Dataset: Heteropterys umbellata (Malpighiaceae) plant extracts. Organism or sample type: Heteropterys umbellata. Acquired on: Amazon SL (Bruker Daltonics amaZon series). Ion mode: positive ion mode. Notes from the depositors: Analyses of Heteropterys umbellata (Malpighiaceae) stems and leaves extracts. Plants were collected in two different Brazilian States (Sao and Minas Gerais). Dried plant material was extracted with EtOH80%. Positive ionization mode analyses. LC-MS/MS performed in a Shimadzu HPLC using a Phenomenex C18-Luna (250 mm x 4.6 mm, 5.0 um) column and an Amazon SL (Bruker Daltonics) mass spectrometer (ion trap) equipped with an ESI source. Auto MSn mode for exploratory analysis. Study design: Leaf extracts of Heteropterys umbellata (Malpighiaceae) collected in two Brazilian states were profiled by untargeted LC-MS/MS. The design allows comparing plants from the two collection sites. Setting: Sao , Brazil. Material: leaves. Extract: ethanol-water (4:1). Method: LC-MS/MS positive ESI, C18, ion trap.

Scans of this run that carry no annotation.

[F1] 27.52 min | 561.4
strong (>30%): 181.1 225.0 228.0 267.1 270.1 271.1 281.1 282.9 309.1 325.2 327.1 328.1 329.1 339.2 367.3 389.2 411.1 429.1 431.1 487.2 525.1 543.2

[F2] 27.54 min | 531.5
strong (>30%): 147.2 219.1 295.1 336.9 487.4
medium (5-30%): 206.9 219.5 248.9 264.9 293.2 297.2 337.4 444.3 469.1 487.8 513.3
weak (<5%): 147.6 295.5

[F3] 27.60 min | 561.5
strong (>30%): 197.1 209.1 223.0 225.1 255.1 269.0 271.1 283.0 295.1 300.0 313.1 339.2 351.1 357.0 371.2 401.1 429.2 441.3 502.2 503.0 527.2 543.3

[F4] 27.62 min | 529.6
strong (>30%): 196.9 198.1 237.1 251.3 267.1 283.1 297.0 323.2 381.2 382.2 383.2 441.3 456.2 510.2 511.2
medium (5-30%): 153.2 181.1 255.0 281.0 337.3 477.2 493.4

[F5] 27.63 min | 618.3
strong (>30%): 173.1 183.0 225.1 238.9 252.1 271.1 295.1 297.0 311.1 322.9 329.1 339.1 345.2 357.1 385.1 397.2 409.2 529.1 545.2 571.2 577.2 599.2

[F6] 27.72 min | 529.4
strong (>30%): 209.0 237.0 253.0 255.1 267.1 283.2 293.2 295.1 307.2 309.2 323.1 341.1 353.0 355.2 369.2 370.1 381.2 397.2 408.2 441.1 455.3 511.3

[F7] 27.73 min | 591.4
strong (>30%): 197.1 237.1 253.1 255.0 269.1 271.1 300.9 311.1 325.2 327.1 329.2 341.1 343.1 345.2 353.2 357.1 368.1 369.2 371.1 431.1 459.2 517.3

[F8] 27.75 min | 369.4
strong (>30%): 123.3 176.9 222.2 237.1 254.2 339.1
medium (5-30%): 177.4 181.1 238.1 339.5
weak (<5%): 123.7 311.0

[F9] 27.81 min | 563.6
strong (>30%): 197.1 209.0 214.9 255.1 265.1 267.1 271.1 283.1 285.0 325.2 329.1 343.2 359.1 415.2 431.2 487.2 489.2 529.1 543.2 544.2 545.3 553.7

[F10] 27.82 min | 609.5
strong (>30%): 179.1 195.0 211.1 251.0 255.0 269.0 295.0 309.1 325.1 327.2 329.2 343.2 395.2 403.2 477.3 478.2 533.3 535.4 550.1 573.3 577.2 590.4

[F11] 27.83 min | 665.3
strong (>30%): 197.1 234.9 255.1 285.3 291.1 311.2 325.1 329.1 337.1 345.1 352.0 415.0 445.1 462.2 535.3 563.4 646.5 647.3
medium (5-30%): 194.9 431.3 503.3 633.2

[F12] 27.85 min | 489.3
strong (>30%): 299.2 341.2 415.2
medium (5-30%): 167.2 268.9 271.1 282.8 329.1 355.2 415.6
weak (<5%): 341.6

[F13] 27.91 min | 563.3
strong (>30%): 175.1 209.0 267.0 269.1 271.0 283.2 285.2 309.1 323.1 343.1 345.0 357.2 371.2 377.2 403.1 431.2 474.2 475.2 489.1 527.3 544.1 545.3

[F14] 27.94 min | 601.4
strong (>30%): 209.1 211.0 223.1 251.0 253.0 255.1 265.1 266.9 283.0 293.1 295.1 309.2 327.0 329.1 339.2 341.2 352.1 381.2 471.2 537.1 565.2 582.3

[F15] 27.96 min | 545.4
strong (>30%): 234.8 351.1 439.2 517.5 526.2 527.2
medium (5-30%): 235.2 395.3 439.6 467.2 517.9 526.5 528.3
weak (<5%): 351.4

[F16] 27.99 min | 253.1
strong (>30%): 181.2
medium (5-30%): 181.6 195.1

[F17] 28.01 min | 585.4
strong (>30%): 231.1 237.0 251.1 265.1 281.1 297.1 323.1 337.1 341.1 353.0 361.2 368.1 381.2 397.2 401.2 433.1 435.1 449.3 453.3 499.2 511.3 549.2

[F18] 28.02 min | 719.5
strong (>30%): 255.0 283.1 293.0 295.0 313.3 325.1 335.3 339.2 352.1 355.2 363.2 365.1 377.9 385.2 391.0 413.2 505.1 604.3 645.3 683.3 700.1 707.3

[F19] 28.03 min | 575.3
strong (>30%): 181.2 239.1 251.1 265.1 269.0 277.8 283.1 293.2 295.2 297.2 313.1 327.3 329.2 383.1 385.2 415.2 443.2 499.3 500.2 501.3 556.1 557.0

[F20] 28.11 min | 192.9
strong (>30%): 193.0
weak (<5%): 133.1 135.2 151.1 175.1 191.1

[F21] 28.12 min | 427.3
strong (>30%): 155.2 209.0 225.0 255.1 267.1 279.1 313.0 353.1 357.1 395.1 408.2 409.2
medium (5-30%): 123.4 142.2 157.1 169.2 181.1 182.2 223.2 295.3 332.1 369.0

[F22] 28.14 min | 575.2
strong (>30%): 208.9 213.0 226.9 235.2 237.0 255.1 265.1 271.1 279.2 309.1 312.1 327.1 353.2 357.3 367.1 415.2 445.2 471.1 515.1 541.2 543.2 556.3

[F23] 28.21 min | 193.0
strong (>30%): 193.0
medium (5-30%): 193.3
weak (<5%): 133.2 134.1 151.2 175.1

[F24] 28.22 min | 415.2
strong (>30%): 119.3 209.0 255.0 267.1 295.1 397.2
medium (5-30%): 119.7 123.2 133.2 169.0 207.2 223.1 237.1 255.4 277.1 279.2 283.1 327.1 341.1 378.1 379.2 396.2

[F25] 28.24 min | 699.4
strong (>30%): 211.0 236.6 237.2 249.1 271.0 295.2 329.1 340.2 343.2 351.1 367.1 397.2 403.2 405.1 417.2 419.2 493.1 567.4 610.3 611.4 625.4 667.2

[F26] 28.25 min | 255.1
strong (>30%): 179.1 181.1 192.0 197.1 222.9
medium (5-30%): 123.2 138.2 181.5 197.5 223.4
weak (<5%): 192.3

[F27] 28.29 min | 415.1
strong (>30%): 195.0 207.1 209.0 223.0 255.1 267.1 283.1 341.1
medium (5-30%): 119.3 193.0 265.1 271.0 281.1 284.2 295.1 310.2 327.1 351.2 378.2 381.2 396.1 397.2

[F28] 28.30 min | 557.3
strong (>30%): 195.0 237.1 249.2 251.1 253.1 253.6 271.0 293.2 295.1 297.2 311.2 323.2 349.1 367.0 397.2 441.3 441.8 469.2 481.2 523.2 538.6 539.3

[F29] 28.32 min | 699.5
strong (>30%): 197.0 251.0 255.8 269.1 271.0 285.3 305.1 329.2 339.1 363.3 365.1 383.1 385.1 397.1 415.1 421.1 433.1 493.1 611.2 625.2 639.2 690.3

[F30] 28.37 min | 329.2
strong (>30%): 181.1 255.2
medium (5-30%): 178.9 195.1 197.1 197.8 255.6
weak (<5%): 248.2

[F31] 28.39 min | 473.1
strong (>30%): 209.0 255.0 267.1 311.2 313.1 325.1 341.1 399.1 455.2
medium (5-30%): 193.0 197.1 211.0 222.9 241.1 251.1 281.1 283.1 379.1 387.1 398.2 415.2 437.2

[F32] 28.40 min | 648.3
strong (>30%): 237.2 267.0 283.1 295.2 301.0 330.3 341.1 351.1 383.2 384.2 385.1 387.1 399.0 413.1 415.2 428.0 455.1 459.2 559.3 589.9 613.3 630.5

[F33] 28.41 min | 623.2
strong (>30%): 267.0 269.1 271.1 330.1 359.2 493.2 549.2 551.3 569.4 591.2
medium (5-30%): 195.2 197.1 279.0 301.1 304.9 339.0 403.3 413.2 506.1 535.2 566.3 574.3

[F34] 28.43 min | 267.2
strong (>30%): 193.1 209.1
medium (5-30%): 209.4 249.2

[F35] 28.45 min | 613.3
strong (>30%): 224.9 240.1 395.2
medium (5-30%): 395.6
weak (<5%): 517.9

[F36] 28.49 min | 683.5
strong (>30%): 197.1 239.1 240.0 251.2 269.1 271.1 295.3 309.2 359.1 363.2 381.2 383.2 403.1 459.0 473.9 477.3 479.3 523.2 567.4 609.1 636.2 665.4

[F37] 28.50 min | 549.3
strong (>30%): 209.1 253.1 285.2 419.2 475.2 531.3
medium (5-30%): 181.1 195.1 197.0 211.0 237.0 295.1 323.1 328.2 345.2 355.3 359.2 363.3 385.3 420.1 461.3 531.7

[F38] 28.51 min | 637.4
strong (>30%): 267.1 327.1 343.1 415.2 445.2 551.2 619.4
medium (5-30%): 209.1 251.2 252.9 255.2 269.1 289.1 403.2 414.1 439.3 477.1 481.2 491.2 549.2 603.3 620.3

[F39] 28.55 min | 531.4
strong (>30%): 187.2 205.1 282.9 337.2 347.9 427.3 443.4
medium (5-30%): 174.7 177.1 187.6 245.2 275.1 383.1 417.2 425.2 443.8 487.1 488.3 495.1
weak (<5%): 283.3

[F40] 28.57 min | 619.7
strong (>30%): 176.9 208.9 565.6 600.3 602.4
medium (5-30%): 209.3 231.1 531.4 566.0 600.7 602.8

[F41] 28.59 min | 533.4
strong (>30%): 197.1 211.1 211.4 237.0 251.0 268.0 271.1 311.1 329.1 357.2 371.1 403.2 428.2 445.1 497.3 498.4 501.2
medium (5-30%): 209.2 239.1 304.2 325.1 367.2

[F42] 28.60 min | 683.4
strong (>30%): 223.2 255.1 267.1 271.1 277.2 282.9 309.2 325.1 329.1 341.1 343.3 353.0 369.2 407.1 409.3 439.2 465.4 477.2 551.3 575.0 586.2 609.3

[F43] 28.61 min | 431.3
strong (>30%): 209.0 223.0 267.0 271.1 283.1 311.3 312.2 357.1 413.2
medium (5-30%): 209.4 211.0 221.4 224.9 255.0 286.9 311.6 339.2 343.2 373.1 395.1 397.1 399.2

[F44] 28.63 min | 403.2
strong (>30%): 182.9 196.9 210.9 254.9 271.1 369.2
medium (5-30%): 197.3 211.3 255.4 256.1 268.9 271.4 369.6

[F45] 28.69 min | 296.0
strong (>30%): 250.0 278.0
medium (5-30%): 250.3 251.0 278.3 278.9 296.0

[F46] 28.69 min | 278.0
strong (>30%): 250.0
medium (5-30%): 215.1 250.3 250.9 277.9

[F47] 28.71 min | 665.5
strong (>30%): 195.0 211.1 237.2 239.1 255.0 283.0 311.1 329.0 341.2 341.9 343.1 345.1 367.2 371.1 383.2 401.2 403.1 431.2 461.2 517.2 629.5 647.4

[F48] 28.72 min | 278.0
strong (>30%): 250.0
medium (5-30%): 215.0 250.4 250.9

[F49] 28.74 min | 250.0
strong (>30%): 215.0
medium (5-30%): 214.0 215.4 216.0

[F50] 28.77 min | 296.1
strong (>30%): 250.0 278.0
medium (5-30%): 250.4 251.0 278.3 279.0 296.0

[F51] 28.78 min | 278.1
strong (>30%): 250.0
medium (5-30%): 215.0 250.4 251.0 278.0

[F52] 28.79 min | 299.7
strong (>30%): 280.0 281.0 282.0 298.0
medium (5-30%): 251.9 252.9 253.9 280.4 281.4 282.4
weak (<5%): 300.0

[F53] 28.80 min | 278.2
strong (>30%): 250.0
medium (5-30%): 215.0 250.3 250.9

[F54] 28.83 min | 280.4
strong (>30%): 251.9 252.9
medium (5-30%): 217.0 252.4
weak (<5%): 215.0 216.0

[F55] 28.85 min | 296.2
strong (>30%): 250.0 278.0
medium (5-30%): 278.4 279.0 296.0
weak (<5%): 250.4 250.9

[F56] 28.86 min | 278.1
strong (>30%): 250.0
medium (5-30%): 214.0 215.0 250.4 250.9 278.0

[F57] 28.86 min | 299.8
strong (>30%): 253.9 281.0 281.9
medium (5-30%): 216.9 252.9 282.3 283.1
weak (<5%): 203.9

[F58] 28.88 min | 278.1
strong (>30%): 250.0
medium (5-30%): 215.0 250.4
weak (<5%): 250.9

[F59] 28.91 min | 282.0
strong (>30%): 252.9 254.0
medium (5-30%): 133.2 217.0 251.9 254.4
weak (<5%): 215.9 218.1

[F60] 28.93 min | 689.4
strong (>30%): 269.0 293.1 309.2 311.2 327.1 349.1 371.2 383.2 387.1 415.1 416.3 433.8 456.2 470.4 559.3 603.3 614.2 615.3 627.2 631.3 635.8 670.3
